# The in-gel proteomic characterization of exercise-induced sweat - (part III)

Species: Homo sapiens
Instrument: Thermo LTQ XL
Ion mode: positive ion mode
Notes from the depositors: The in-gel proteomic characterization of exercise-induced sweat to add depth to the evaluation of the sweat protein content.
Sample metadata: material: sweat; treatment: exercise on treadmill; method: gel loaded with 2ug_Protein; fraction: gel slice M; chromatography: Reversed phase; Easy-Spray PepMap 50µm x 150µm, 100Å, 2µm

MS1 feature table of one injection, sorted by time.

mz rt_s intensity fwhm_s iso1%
533.085 1172 1.0e4 48 -
638.311 1179 2.9e4 147 -
447.184 1179 2.1e4 170 -
377.080 1179 2.1e4 233 -
656.837 1179 1.6e4 41 -
702.305 1179 1.1e4 91 -
509.109 1186 2.9e4 170 -
567.275 1186 2.8e4 170 -
752.000 1186 2.0e4 84 -
714.053 1186 2.0e4 99 -
518.220 1192 3.1e4 177 -
487.065 1192 2.6e4 143 -
495.951 1192 9.7e3 35 -
430.087 1199 2.1e4 534 -
655.292 1199 1.1e4 56 -
1194.408 1199 1.0e4 42 -
447.030 1206 3.6e4 224 -
496.238 1206 2.7e4 136 -
956.465 1206 1.7e4 36 -
711.094 1213 4.1e4 163 -
486.042 1213 3.1e4 176 -
708.972 1213 1.4e4 50 -
1096.436 1213 1.2e4 85 -
586.945 1213 9.4e3 51 -
689.112 1220 4.1e4 147 -
566.131 1220 2.3e4 99 -
389.239 1220 1.5e4 52 -
579.014 1220 1.3e4 154 -
887.038 1228 1.4e4 113 -
471.972 1228 1.3e4 37 -
584.255 1228 1.1e4 44 -
506.048 1235 2.7e4 141 -
443.062 1235 2.3e4 71 -
588.113 1235 2.1e4 134 -
465.083 1235 1.7e4 113 -
584.968 1235 1.5e4 234 -
572.941 1235 1.5e4 157 -
355.098 1235 1.3e4 65 -
882.134 1243 3.2e4 128 -
496.977 1243 2.5e4 175 -
